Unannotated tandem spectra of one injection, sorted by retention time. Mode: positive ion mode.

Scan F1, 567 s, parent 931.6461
| m/z | rel. int. |
|---|---|
| 81.0298 | 2 |
| 99.0796 | 3 |
| 101.0704 | 3 |
| 117.0932 | 3 |
| 175.1338 | 3 |
| 185.1281 | 2 |
| 233.1754 | 3 |
| 273.1879 | 3 |
| 291.2244 | 2 |
| 331.2169 | 4 |
| 418.2948 | 3 |
| 621.4075 | 2 |
| 677.4502 | 3 |
| 735.4718 | 2 |
| 737.5041 | 5 |
| 795.5413 | 3 |
| 909.1342 | 3 |
| 928.1383 | 2 |
| 928.6578 | 7 |
| 929.1639 | 15 |
| 929.6636 | 16 |
| 931.6439 | 100 |

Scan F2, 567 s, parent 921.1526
| m/z | rel. int. |
|---|---|
| 87.0435 | 32 |
| 101.0954 | 34 |
| 115.0748 | 27 |
| 117.0910 | 100 |
| 157.1200 | 34 |
| 175.1339 | 52 |
| 186.1239 | 35 |
| 215.1453 | 39 |
| 233.1732 | 40 |
| 244.1632 | 31 |
| 247.9330 | 36 |
| 273.1868 | 31 |
| 331.2305 | 26 |
| 360.2538 | 27 |
| 565.9568 | 45 |
| 621.4277 | 25 |
| 677.9757 | 51 |
| 789.9988 | 64 |
| 916.6078 | 29 |
| 917.1354 | 27 |
| 917.6190 | 36 |
| 918.6334 | 33 |

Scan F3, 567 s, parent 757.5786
| m/z | rel. int. |
|---|---|
| 81.0305 | 6 |
| 87.0438 | 6 |
| 99.0804 | 8 |
| 117.0932 | 5 |
| 166.1269 | 6 |
| 175.1324 | 10 |
| 206.1426 | 5 |
| 305.8734 | 6 |
| 325.2211 | 6 |
| 389.2555 | 10 |
| 438.2918 | 9 |
| 447.2896 | 15 |
| 496.3321 | 6 |
| 505.3309 | 5 |
| 525.3515 | 10 |
| 525.8591 | 5 |
| 554.3684 | 7 |
| 583.9086 | 5 |
| 621.4297 | 7 |
| 754.5438 | 7 |
| 755.5608 | 10 |
| 757.5806 | 100 |

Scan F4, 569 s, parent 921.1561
| m/z | rel. int. |
|---|---|
| 81.0301 | 31 |
| 99.0798 | 26 |
| 101.0958 | 36 |
| 115.0748 | 27 |
| 117.0902 | 100 |
| 175.1328 | 93 |
| 215.1463 | 33 |
| 233.1749 | 52 |
| 244.1685 | 55 |
| 273.1855 | 79 |
| 302.2037 | 39 |
| 389.2488 | 28 |
| 447.2944 | 27 |
| 505.3381 | 35 |
| 563.3818 | 29 |
| 621.4169 | 28 |
| 677.9777 | 39 |
| 679.4553 | 35 |
| 789.9875 | 41 |
| 916.6230 | 45 |
| 917.1277 | 42 |
| 917.6240 | 51 |

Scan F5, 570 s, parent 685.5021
| m/z | rel. int. |
|---|---|
| 76.0517 | 5 |
| 163.0807 | 4 |
| 195.1512 | 3 |
| 227.1268 | 5 |
| 282.2844 | 3 |
| 382.2392 | 3 |
| 399.2130 | 4 |
| 401.2300 | 98 |
| 402.2361 | 13 |
| 403.2512 | 7 |
| 404.2370 | 3 |
| 415.2914 | 4 |
| 628.7627 | 3 |
| 629.7086 | 3 |
| 682.5648 | 4 |
| 682.6148 | 4 |
| 683.1118 | 3 |
| 683.3860 | 3 |
| 683.4830 | 15 |
| 683.5630 | 6 |
| 683.9618 | 5 |
| 685.5057 | 100 |

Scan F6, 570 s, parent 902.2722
| m/z | rel. int. |
|---|---|
| 87.0614 | 8 |
| 99.0987 | 1 |
| 101.1152 | 2 |
| 117.1137 | 2 |
| 145.1160 | 2 |
| 175.1668 | 1 |
| 233.2130 | 1 |
| 255.2099 | 2 |
| 258.2159 | 3 |
| 316.2691 | 3 |
| 417.3232 | 2 |
| 842.0755 | 2 |
| 878.7621 | 7 |
| 879.2726 | 6 |
| 879.7703 | 5 |
| 898.8411 | 3 |
| 899.2954 | 33 |
| 899.7134 | 2 |
| 899.7994 | 34 |
| 900.1064 | 2 |
| 900.2972 | 21 |
| 902.2740 | 100 |

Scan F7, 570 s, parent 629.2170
| m/z | rel. int. |
|---|---|
| 81.0457 | 4 |
| 117.1133 | 6 |
| 175.1662 | 5 |
| 186.1604 | 5 |
| 215.1877 | 2 |
| 247.8800 | 3 |
| 267.2280 | 2 |
| 313.2615 | 3 |
| 317.2384 | 3 |
| 389.3255 | 6 |
| 438.8744 | 3 |
| 447.3745 | 3 |
| 496.4202 | 3 |
| 505.4314 | 4 |
| 563.4791 | 4 |
| 621.5359 | 5 |
| 622.2242 | 3 |
| 625.6235 | 7 |
| 626.6100 | 6 |
| 627.5797 | 6 |
| 627.6251 | 3 |
| 629.2164 | 100 |

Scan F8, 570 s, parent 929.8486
| m/z | rel. int. |
|---|---|
| 99.0986 | 9 |
| 117.1136 | 25 |
| 175.1685 | 8 |
| 313.2579 | 7 |
| 389.3271 | 7 |
| 447.3871 | 9 |
| 505.4297 | 21 |
| 563.4872 | 15 |
| 621.5368 | 18 |
| 622.5388 | 12 |
| 679.5906 | 23 |
| 737.6427 | 17 |
| 795.6960 | 14 |
| 796.6933 | 8 |
| 853.7498 | 15 |
| 911.8021 | 9 |
| 926.8145 | 9 |
| 926.8769 | 7 |
| 927.3740 | 8 |
| 927.8692 | 12 |
| 928.3421 | 12 |
| 929.8469 | 100 |

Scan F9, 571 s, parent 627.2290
| m/z | rel. int. |
|---|---|
| 81.0463 | 14 |
| 99.1000 | 18 |
| 117.1123 | 17 |
| 157.1523 | 13 |
| 175.1632 | 19 |
| 186.1576 | 26 |
| 215.1859 | 16 |
| 228.8650 | 15 |
| 247.8801 | 29 |
| 248.2140 | 13 |
| 267.2303 | 21 |
| 273.2343 | 18 |
| 286.9110 | 17 |
| 305.9290 | 13 |
| 317.2332 | 23 |
| 344.9667 | 13 |
| 389.3289 | 16 |
| 447.3837 | 24 |
| 505.4241 | 13 |
| 621.5413 | 19 |
| 625.6208 | 100 |
| 627.2289 | 30 |

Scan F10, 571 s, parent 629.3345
| m/z | rel. int. |
|---|---|
| 81.0617 | 4 |
| 99.1194 | 3 |
| 101.1325 | 3 |
| 117.1349 | 5 |
| 186.1975 | 4 |
| 215.2267 | 5 |
| 233.2613 | 3 |
| 247.9242 | 3 |
| 267.2801 | 7 |
| 302.3245 | 3 |
| 305.9953 | 3 |
| 325.3417 | 3 |
| 345.3391 | 3 |
| 438.4524 | 3 |
| 447.4647 | 3 |
| 563.5927 | 3 |
| 621.6572 | 3 |
| 625.7375 | 7 |
| 626.7377 | 4 |
| 627.3467 | 4 |
| 627.6953 | 6 |
| 629.3350 | 100 |

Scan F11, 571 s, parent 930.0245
| m/z | rel. int. |
|---|---|
| 87.0750 | 7 |
| 99.1178 | 7 |
| 115.1189 | 13 |
| 117.1356 | 13 |
| 175.2007 | 11 |
| 233.2631 | 9 |
| 447.4608 | 8 |
| 505.5265 | 16 |
| 563.5922 | 16 |
| 621.6545 | 15 |
| 622.6620 | 10 |
| 679.7202 | 18 |
| 680.7234 | 7 |
| 737.7834 | 13 |
| 795.8441 | 13 |
| 796.8482 | 8 |
| 853.9109 | 10 |
| 927.0383 | 14 |
| 927.5477 | 9 |
| 928.0424 | 10 |
| 928.4981 | 8 |
| 930.0254 | 100 |

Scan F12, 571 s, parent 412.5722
| m/z | rel. int. |
|---|---|
| 81.1014 | 100 |
| 97.1112 | 19 |
| 101.1090 | 26 |
| 107.1234 | 31 |
| 118.0015 | 21 |
| 119.1352 | 25 |
| 123.1639 | 27 |
| 125.1681 | 20 |
| 128.1521 | 27 |
| 135.1672 | 62 |
| 142.1748 | 17 |
| 156.1967 | 20 |
| 169.1702 | 16 |
| 201.1923 | 17 |
| 225.2521 | 27 |
| 229.2871 | 17 |
| 313.2700 | 17 |
| 354.3027 | 23 |
| 389.3323 | 17 |
| 409.5026 | 16 |
| 410.7502 | 20 |

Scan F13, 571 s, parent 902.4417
| m/z | rel. int. |
|---|---|
| 87.0780 | 10 |
| 101.1109 | 3 |
| 157.1814 | 2 |
| 200.1952 | 2 |
| 203.2036 | 3 |
| 258.2654 | 2 |
| 399.3830 | 2 |
| 820.8569 | 2 |
| 823.8550 | 2 |
| 850.4014 | 2 |
| 878.9365 | 8 |
| 879.4285 | 7 |
| 879.9478 | 3 |
| 880.4460 | 3 |
| 897.9529 | 2 |
| 898.9933 | 3 |
| 899.3849 | 2 |
| 899.4651 | 22 |
| 899.9641 | 28 |
| 900.4703 | 19 |
| 900.6303 | 2 |
| 902.4438 | 100 |

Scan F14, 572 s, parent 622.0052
| m/z | rel. int. |
|---|---|
| 99.1180 | 53 |
| 115.1186 | 32 |
| 117.1344 | 83 |
| 175.1966 | 31 |
| 215.2255 | 39 |
| 228.9051 | 39 |
| 244.2573 | 45 |
| 247.9244 | 53 |
| 273.2922 | 32 |
| 307.3185 | 36 |
| 380.3928 | 30 |
| 389.4016 | 28 |
| 438.4565 | 38 |
| 447.4660 | 72 |
| 467.4828 | 62 |
| 496.5211 | 34 |
| 505.5286 | 56 |
| 563.5949 | 33 |
| 618.9810 | 33 |
| 619.6064 | 100 |
| 619.6899 | 41 |
| 619.7275 | 28 |

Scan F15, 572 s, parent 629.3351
| m/z | rel. int. |
|---|---|
| 81.0613 | 3 |
| 99.1181 | 4 |
| 117.1352 | 4 |
| 157.1813 | 2 |
| 175.1998 | 4 |
| 215.2266 | 4 |
| 233.2625 | 3 |
| 244.2611 | 3 |
| 247.9243 | 5 |
| 267.2772 | 3 |
| 273.2902 | 3 |
| 317.2939 | 9 |
| 345.3396 | 3 |
| 409.4280 | 2 |
| 438.4596 | 4 |
| 447.4634 | 3 |
| 621.6604 | 4 |
| 625.7394 | 5 |
| 626.7440 | 4 |
| 627.7000 | 5 |
| 627.7521 | 3 |
| 629.3357 | 100 |

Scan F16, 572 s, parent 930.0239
| m/z | rel. int. |
|---|---|
| 99.1197 | 10 |
| 117.1364 | 18 |
| 175.2009 | 17 |
| 313.3192 | 9 |
| 389.4005 | 11 |
| 447.4628 | 15 |
| 505.5290 | 21 |
| 563.5901 | 26 |
| 564.5962 | 10 |
| 621.6522 | 29 |
| 679.7183 | 18 |
| 680.7236 | 10 |
| 737.7830 | 17 |
| 738.7841 | 12 |
| 795.8436 | 24 |
| 796.8546 | 12 |
| 853.9202 | 13 |
| 927.0504 | 15 |
| 927.5456 | 14 |
| 928.0502 | 9 |
| 928.5089 | 11 |
| 930.0211 | 100 |

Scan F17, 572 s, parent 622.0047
| m/z | rel. int. |
|---|---|
| 99.1199 | 29 |
| 117.1363 | 66 |
| 157.1801 | 32 |
| 175.2001 | 48 |
| 186.1955 | 42 |
| 215.2260 | 35 |
| 244.2566 | 38 |
| 247.9259 | 76 |
| 267.2806 | 67 |
| 273.2931 | 68 |
| 302.3261 | 28 |
| 313.3202 | 28 |
| 380.3913 | 28 |
| 389.3954 | 34 |
| 409.4164 | 43 |
| 429.4455 | 28 |
| 438.4554 | 53 |
| 447.4711 | 38 |
| 526.0471 | 31 |
| 563.5875 | 28 |
| 619.6028 | 100 |
| 619.6788 | 31 |

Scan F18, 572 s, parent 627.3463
| m/z | rel. int. |
|---|---|
| 99.1176 | 22 |
| 117.1339 | 18 |
| 157.1820 | 11 |
| 186.1940 | 22 |
| 215.2289 | 18 |
| 228.9052 | 14 |
| 233.2625 | 17 |
| 247.9273 | 16 |
| 267.2810 | 31 |
| 317.2932 | 52 |
| 318.2979 | 11 |
| 331.3468 | 12 |
| 371.3812 | 11 |
| 389.4033 | 19 |
| 438.4603 | 11 |
| 447.4579 | 20 |
| 505.5293 | 12 |
| 506.5324 | 11 |
| 563.5901 | 13 |
| 621.6561 | 24 |
| 622.6553 | 11 |
| 625.7365 | 100 |

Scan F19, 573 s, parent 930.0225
| m/z | rel. int. |
|---|---|
| 99.1170 | 6 |
| 117.1346 | 12 |
| 157.1818 | 7 |
| 175.2001 | 10 |
| 389.4068 | 9 |
| 447.4658 | 12 |
| 448.4637 | 6 |
| 505.5273 | 11 |
| 563.5888 | 8 |
| 621.6537 | 13 |
| 679.7189 | 18 |
| 680.7210 | 7 |
| 737.7841 | 15 |
| 738.7814 | 6 |
| 795.8475 | 13 |
| 853.9105 | 8 |
| 911.9709 | 9 |
| 927.0441 | 11 |
| 927.5462 | 10 |
| 928.0367 | 10 |
| 928.5176 | 10 |
| 930.0234 | 100 |

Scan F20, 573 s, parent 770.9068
| m/z | rel. int. |
|---|---|
| 87.0743 | 21 |
| 175.1981 | 15 |
| 200.2027 | 6 |
| 233.2637 | 8 |
| 258.2650 | 7 |
| 483.4580 | 7 |
| 485.4602 | 13 |
| 487.4878 | 10 |
| 572.7559 | 47 |
| 573.7665 | 21 |
| 590.7758 | 95 |
| 591.7776 | 48 |
| 592.7809 | 7 |
| 608.8010 | 6 |
| 609.7932 | 9 |
| 752.7757 | 7 |
| 752.8885 | 100 |
| 753.8943 | 47 |
| 754.9108 | 11 |
| 767.8197 | 15 |
| 768.8290 | 7 |
| 768.9088 | 10 |

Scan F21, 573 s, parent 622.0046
| m/z | rel. int. |
|---|---|
| 81.0613 | 54 |
| 117.1358 | 95 |
| 175.1997 | 42 |
| 186.1983 | 48 |
| 215.2267 | 44 |
| 227.2888 | 48 |
| 228.9061 | 48 |
| 244.2618 | 45 |
| 247.9235 | 58 |
| 267.2785 | 31 |
| 302.8319 | 39 |
| 305.9911 | 39 |
| 380.3871 | 32 |
| 389.3988 | 34 |
| 409.4262 | 58 |
| 438.4551 | 52 |
| 447.4635 | 59 |
| 467.4859 | 30 |
| 505.5326 | 74 |
| 618.9771 | 36 |
| 619.6047 | 100 |
| 619.6796 | 57 |

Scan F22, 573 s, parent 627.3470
| m/z | rel. int. |
|---|---|
| 81.0626 | 13 |
| 87.0756 | 9 |
| 99.1170 | 14 |
| 117.1368 | 15 |
| 175.2013 | 20 |
| 186.1931 | 17 |
| 233.2580 | 11 |
| 247.9249 | 27 |
| 267.2813 | 21 |
| 273.2878 | 10 |
| 295.3036 | 14 |
| 308.3776 | 12 |
| 317.2924 | 54 |
| 380.3925 | 11 |
| 438.4555 | 11 |
| 447.4661 | 30 |
| 503.5093 | 13 |
| 505.5240 | 10 |
| 563.5950 | 18 |
| 583.6153 | 10 |
| 621.6539 | 30 |
| 625.7377 | 100 |

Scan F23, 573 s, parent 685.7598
| m/z | rel. int. |
|---|---|
| 101.1084 | 3 |
| 399.3753 | 4 |
| 400.3727 | 2 |
| 401.3823 | 100 |
| 402.3879 | 24 |
| 403.3863 | 3 |
| 569.5342 | 2 |
| 625.6146 | 4 |
| 626.6307 | 3 |
| 629.0055 | 3 |
| 629.3317 | 2 |
| 683.7325 | 5 |
| 683.7869 | 4 |
| 685.7604 | 86 |

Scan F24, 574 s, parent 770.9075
| m/z | rel. int. |
|---|---|
| 81.0613 | 3 |
| 87.0781 | 5 |
| 101.1089 | 3 |
| 117.1357 | 4 |
| 121.1476 | 3 |
| 175.1984 | 3 |
| 244.2619 | 3 |
| 560.7467 | 4 |
| 572.7601 | 30 |
| 573.7621 | 8 |
| 574.7633 | 10 |
| 590.7110 | 4 |
| 590.7773 | 70 |
| 591.7787 | 29 |
| 592.7803 | 5 |
| 608.7896 | 9 |
| 752.8912 | 100 |
| 753.8950 | 53 |
| 754.8931 | 10 |
| 767.8817 | 8 |
| 768.8453 | 5 |
| 770.9078 | 5 |

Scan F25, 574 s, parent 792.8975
| m/z | rel. int. |
|---|---|
| 87.0788 | 2 |
| 101.1144 | 1 |
| 117.1338 | 2 |
| 124.1333 | 1 |
| 157.1819 | 3 |
| 166.1628 | 4 |
| 267.2896 | 1 |
| 293.3143 | 1 |
| 332.3269 | 1 |
| 366.3911 | 1 |
| 482.4993 | 3 |
| 483.4861 | 2 |
| 513.5198 | 2 |
| 619.7081 | 1 |
| 769.3350 | 2 |
| 788.7662 | 1 |
| 789.8417 | 3 |
| 789.8970 | 4 |
| 790.8331 | 2 |
| 790.8740 | 2 |
| 790.9437 | 1 |
| 792.8991 | 100 |

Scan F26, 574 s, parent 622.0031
| m/z | rel. int. |
|---|---|
| 81.0607 | 45 |
| 99.1188 | 46 |
| 117.1344 | 52 |
| 157.1823 | 35 |
| 175.1968 | 29 |
| 186.1939 | 62 |
| 215.2283 | 32 |
| 227.2868 | 36 |
| 244.2571 | 30 |
| 247.9264 | 39 |
| 267.2795 | 51 |
| 380.3905 | 49 |
| 389.3976 | 41 |
| 409.4251 | 29 |
| 438.4587 | 56 |
| 447.4636 | 71 |
| 467.4883 | 42 |
| 497.0217 | 32 |
| 505.5240 | 41 |
| 563.5930 | 39 |
| 619.6043 | 100 |
| 619.6890 | 51 |

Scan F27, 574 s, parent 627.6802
| m/z | rel. int. |
|---|---|
| 81.0610 | 13 |
| 99.1185 | 11 |
| 117.1359 | 17 |
| 175.1997 | 9 |
| 233.2622 | 21 |
| 244.2563 | 12 |
| 247.9282 | 13 |
| 267.2769 | 11 |
| 302.3280 | 10 |
| 305.9936 | 10 |
| 317.2943 | 99 |
| 318.2943 | 16 |
| 344.7007 | 14 |
| 389.3990 | 14 |
| 409.4252 | 13 |
| 447.4625 | 13 |
| 505.5259 | 14 |
| 513.4601 | 14 |
| 563.5974 | 15 |
| 621.6595 | 24 |
| 625.6487 | 11 |
| 625.7388 | 100 |

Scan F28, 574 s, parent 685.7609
| m/z | rel. int. |
|---|---|
| 87.0778 | 3 |
| 384.4645 | 2 |
| 401.2834 | 3 |
| 401.3817 | 100 |
| 402.3850 | 24 |
| 403.3910 | 5 |
| 513.4606 | 6 |
| 569.5303 | 6 |
| 586.7064 | 2 |
| 625.6153 | 5 |
| 626.6328 | 6 |
| 648.6234 | 2 |
| 667.8674 | 3 |
| 682.8256 | 3 |
| 683.7061 | 4 |
| 683.7445 | 11 |
| 683.8420 | 2 |
| 685.7601 | 89 |

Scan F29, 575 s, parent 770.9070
| m/z | rel. int. |
|---|---|
| 87.0763 | 11 |
| 101.1361 | 4 |
| 117.1340 | 6 |
| 135.1678 | 5 |
| 175.2001 | 8 |
| 203.2079 | 4 |
| 262.3012 | 4 |
| 485.4741 | 6 |
| 572.7618 | 23 |
| 573.7654 | 7 |
| 590.7730 | 48 |
| 591.7745 | 18 |
| 592.7874 | 7 |
| 608.7905 | 5 |
| 609.7963 | 4 |
| 752.8901 | 100 |
| 753.8939 | 41 |
| 754.8964 | 12 |
| 755.9080 | 5 |
| 767.8173 | 7 |
| 767.8804 | 9 |
| 768.8865 | 6 |

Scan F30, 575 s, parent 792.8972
| m/z | rel. int. |
|---|---|
| 87.0772 | 2 |
| 99.0812 | 2 |
| 101.1095 | 4 |
| 117.1328 | 2 |
| 201.2404 | 2 |
| 291.3082 | 2 |
| 349.4012 | 2 |
| 358.4053 | 2 |
| 400.3628 | 2 |
| 438.9571 | 2 |
| 483.4850 | 2 |
| 487.5134 | 2 |
| 730.7952 | 2 |
| 739.8072 | 2 |
| 740.2994 | 2 |
| 747.7869 | 2 |
| 788.8458 | 3 |
| 788.8658 | 3 |
| 789.8712 | 7 |
| 790.8533 | 2 |
| 790.8939 | 2 |
| 792.8983 | 100 |

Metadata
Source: Homo sapiens
Mass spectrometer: maXis
Study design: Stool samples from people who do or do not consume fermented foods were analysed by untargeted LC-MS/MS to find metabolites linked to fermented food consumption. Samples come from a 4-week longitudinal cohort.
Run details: material: feces
Data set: Danone fermentation study
Keywords: fecal, fermentation, fermented foods
